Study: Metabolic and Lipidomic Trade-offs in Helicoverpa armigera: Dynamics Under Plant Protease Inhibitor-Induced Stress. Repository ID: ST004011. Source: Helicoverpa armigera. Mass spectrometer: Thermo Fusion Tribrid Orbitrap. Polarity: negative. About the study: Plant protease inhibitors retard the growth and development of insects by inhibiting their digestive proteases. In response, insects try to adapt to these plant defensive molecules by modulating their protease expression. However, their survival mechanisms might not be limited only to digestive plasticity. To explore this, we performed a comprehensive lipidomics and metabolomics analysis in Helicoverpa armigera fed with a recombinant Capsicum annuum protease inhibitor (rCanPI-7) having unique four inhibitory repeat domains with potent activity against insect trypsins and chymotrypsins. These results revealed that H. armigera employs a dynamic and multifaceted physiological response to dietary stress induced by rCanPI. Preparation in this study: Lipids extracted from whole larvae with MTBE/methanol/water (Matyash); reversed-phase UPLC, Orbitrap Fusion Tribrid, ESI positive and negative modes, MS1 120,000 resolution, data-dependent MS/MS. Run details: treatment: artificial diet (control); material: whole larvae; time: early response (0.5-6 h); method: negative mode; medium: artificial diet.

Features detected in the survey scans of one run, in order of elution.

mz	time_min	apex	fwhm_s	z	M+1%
694.7856	13.69	8.7e3	26	-	-
928.6251	13.72	7.0e4	25	1	56
766.6927	13.72	2.1e4	9	1	45
341.1452	13.72	1.7e4	99	-	-
1132.5863	13.72	1.6e4	23	-	-
312.9725	13.72	9.2e3	97	-	-
740.6775	13.74	2.3e4	18	1	55
310.1737	13.74	9.5e3	88	-	-
708.6506	13.77	2.0e4	15	1	46
269.1392	13.77	8.7e3	73	-	-
388.1173	13.80	1.7e4	98	-	-
253.1443	13.80	1.4e4	121	-	-
930.6315	13.80	1.2e4	23	-	-
996.6121	13.81	3.1e4	23	1	54
755.6762	13.81	9.0e3	11	-	-
835.6261	13.84	2.3e4	22	-	-
429.1500	13.86	1.3e4	77	-	-
375.9095	13.86	1.1e4	67	-	-
863.6470	13.86	1.1e4	23	-	-
659.0637	13.86	8.7e3	57	-	-
794.6212	13.89	4.6e4	12	1	66
784.7028	13.89	2.2e4	10	1	42
912.6301	13.89	1.9e4	21	1	54
912.6687	13.89	1.2e4	25	1	71
1133.5897	13.89	1.1e4	22	-	-
780.7080	13.89	1.0e4	10	1	54
844.6428	13.91	6.5e4	24	1	53
710.6665	13.91	1.8e4	12	1	57
752.6764	13.91	1.6e4	10	1	40
579.8717	13.91	1.5e4	29	-	-
722.6662	13.94	2.8e4	12	1	40
706.8110	13.94	2.1e4	15	-	-
377.0851	13.94	1.8e4	67	-	-
754.6927	13.94	1.2e4	14	1	59
530.9455	13.94	9.8e3	31	-	-
842.7858	13.94	9.5e3	10	-	-
307.9221	13.94	9.3e3	57	-	-
1022.6281	13.96	2.1e4	25	-	-
443.8968	13.96	1.6e4	68	-	-
720.5846	13.96	1.5e4	6	1	63
901.6618	13.96	1.4e4	21	1	68
359.0980	13.96	1.1e4	119	-	-
980.6175	13.96	1.0e4	15	1	52
288.8582	13.96	8.5e3	51	-	-
309.1704	13.99	4.5e4	142	-	-
458.8673	13.99	1.1e4	29	-	-
420.2502	13.99	1.1e4	169	-	-
591.0761	13.99	1.0e4	70	-	-
875.6849	13.99	9.8e3	18	1	53
954.6407	14.01	4.1e4	23	1	51
1090.6150	14.01	1.1e4	25	1	61
833.6747	14.04	3.9e4	22	1	64
265.9504	14.06	1.6e4	68	-	-
766.6923	14.06	1.3e4	14	1	52
230.8996	14.06	1.0e4	33	-	-
724.6822	14.09	3.0e4	11	1	44
371.9005	14.09	1.2e4	83	-	-
394.9707	14.09	9.1e3	56	-	-
794.7240	14.09	9.1e3	13	-	-
768.7083	14.09	1.9e4	14	1	58
497.1375	14.09	1.0e4	27	-	-
361.1628	14.12	4.3e4	98	-	-
317.9508	14.12	3.5e4	74	-	-
401.9249	14.12	2.9e4	70	-	-
299.9187	14.12	1.6e4	87	-	-
522.9139	14.13	1.6e4	72	-	-
339.2000	14.13	1.6e4	136	-	-
249.9635	14.13	1.4e4	77	-	-
323.9088	14.16	1.3e4	30	-	-
736.6819	14.16	1.3e4	13	1	50
507.8751	14.16	1.1e4	14	-	-
377.2725	14.18	4.3e4	110	-	-
502.8490	14.18	3.9e4	64	-	-
469.9123	14.18	3.5e4	70	-	-
492.8200	14.18	1.4e4	12	-	-
1023.6311	14.18	1.3e4	24	-	-
424.8328	14.18	1.1e4	26	-	-
783.7076	14.18	9.6e3	11	-	-
292.9863	14.18	8.8e3	13	-	-
512.8775	14.20	6.6e4	67	1	11
432.8645	14.20	6.6e4	59	-	-
376.9031	14.20	6.3e4	67	1	12
500.8520	14.20	6.0e4	60	-	-
308.9157	14.20	5.8e4	64	-	-
568.8394	14.20	5.1e4	66	-	-
296.8899	14.20	4.3e4	61	-	-
521.9130	14.20	4.2e4	70	-	-
434.8616	14.20	3.7e4	61	1	9
570.8363	14.20	3.5e4	60	-	-
366.8742	14.20	3.1e4	59	-	-
333.9376	14.20	3.0e4	67	-	-
298.8869	14.20	2.7e4	61	-	-
228.9026	14.20	1.9e4	40	-	-
391.8961	14.20	1.6e4	57	-	-
558.8106	14.20	1.5e4	9	-	-
325.1839	14.20	1.4e4	87	1	25
318.9516	14.20	1.2e4	64	-	-
439.8878	14.20	1.1e4	79	-	-
422.8359	14.20	1.1e4	56	-	-
694.7855	14.20	1.1e4	8	-	-
845.6735	14.20	1.0e4	17	-	-
360.9737	14.20	9.4e3	67	-	-
410.9563	14.20	9.2e3	65	-	-
295.1823	14.20	9.1e3	14	-	-
286.8611	14.20	8.8e3	52	-	-
444.8904	14.23	7.3e4	67	-	-
364.8772	14.23	4.1e4	61	-	-
240.9284	14.23	3.0e4	68	-	-
459.8835	14.23	1.9e4	53	-	-
738.6976	14.23	1.6e4	8	1	44
490.8232	14.23	1.4e4	25	-	-
311.1683	14.23	1.4e4	76	-	-
560.8075	14.23	1.2e4	13	-	-
526.8549	14.23	1.2e4	64	-	-
428.9610	14.23	1.0e4	28	-	-
356.8455	14.23	8.6e3	52	-	-
385.9382	14.25	3.7e4	73	1	41
435.8933	14.25	1.6e4	73	-	-
255.1598	14.25	9.7e3	68	-	-
782.7240	14.25	8.6e3	7	1	77
456.1047	14.28	1.1e4	32	-	-
342.9688	14.28	9.0e3	57	-	-
462.9583	14.28	8.9e3	62	-	-
750.6971	14.29	1.5e4	6	1	45
367.0512	14.29	1.0e4	28	-	-
891.7113	14.39	1.4e4	10	-	-
738.5081	14.40	2.6e4	2	-	-
742.5398	14.40	2.3e4	3	1	39
726.5444	14.40	1.6e4	2	-	-
824.5448	14.40	1.4e4	2	-	-
740.5243	14.40	1.3e4	3	1	61
754.5759	14.40	1.1e4	4	1	71
728.5607	14.40	8.6e3	3	-	-
752.7142	14.41	1.1e4	10	1	53
238.9317	14.49	3.3e4	7	-	-
257.0516	14.49	2.9e4	68	1	13
303.0571	14.49	1.6e4	57	-	-
444.8910	14.50	1.0e4	7	-	-
523.0895	14.50	9.4e3	7	-	-
306.9191	14.51	5.9e4	7	1	5
520.9102	14.51	4.4e4	5	-	-
374.9065	14.51	3.6e4	6	-	-
588.8978	14.51	1.4e4	5	-	-
296.8903	14.51	9.1e3	5	-	-
442.8940	14.52	2.7e4	5	-	-
385.9387	14.52	1.7e4	8	-	-
378.9184	14.52	1.1e4	7	-	-
376.9036	14.52	1.1e4	6	-	-
510.8813	14.52	9.4e3	6	-	-
240.9287	14.52	9.2e3	7	-	-
919.7437	14.64	3.0e4	12	1	70
925.7510	14.68	1.0e4	9	-	-
933.7594	14.72	1.1e4	9	-	-
308.9164	14.78	9.2e3	8	-	-
374.9067	14.79	9.6e3	10	-	-
947.7747	14.86	8.2e4	14	1	64
961.7904	14.97	2.3e4	11	1	53
888.6708	14.99	1.9e4	39	1	60
931.7801	14.99	1.7e4	10	1	56
990.8251	15.13	1.8e4	15	1	38
989.8217	15.19	2.4e4	15	-	-
959.8112	15.20	1.9e4	12	-	-
960.8147	15.25	1.3e4	13	1	50
1003.8376	15.29	4.7e4	10	1	80
367.0522	15.29	1.0e4	77	-	-
914.6866	15.35	4.7e4	45	-	-
1017.8531	15.40	1.3e4	11	-	-
916.6932	15.41	1.1e4	46	-	-
987.8427	15.45	8.6e3	14	1	74
299.0989	15.51	4.2e4	131	-	-
268.9834	15.52	1.0e4	86	-	-
345.1045	15.53	3.1e4	46	-	-
915.6900	15.56	2.8e4	48	-	-
982.6740	15.59	1.7e4	36	1	68
255.2334	15.59	1.3e4	146	-	-
1031.8688	15.59	1.0e4	14	1	84
236.1057	15.62	1.9e4	114	-	-
257.1762	15.62	9.5e3	101	-	-
338.1978	15.66	5.7e4	109	-	-
261.1348	15.73	1.1e4	153	-	-
326.9844	15.74	1.2e4	151	-	-
228.9033	15.82	3.0e4	108	-	-
312.9733	15.82	1.1e4	67	-	-
1050.6622	15.82	9.1e3	18	-	-
286.8621	15.85	1.9e4	89	-	-
341.1460	15.85	1.4e4	73	-	-
298.8879	15.88	5.1e4	121	-	-
422.8373	15.88	2.6e4	111	-	-
298.2473	15.88	1.2e4	132	-	-
387.1516	15.88	9.4e3	59	-	-
429.1515	15.91	1.9e4	132	-	-
339.2008	15.97	1.8e4	108	-	-
288.8592	15.97	1.6e4	99	-	-
362.1673	15.97	1.1e4	110	-	-
357.0938	15.97	8.7e3	84	-	-
296.8908	16.03	7.3e4	120	-	-
366.8754	16.03	5.1e4	120	-	-
356.8467	16.03	1.5e4	108	-	-
356.9410	16.03	8.4e3	54	-	-
364.8783	16.06	7.9e4	121	-	-
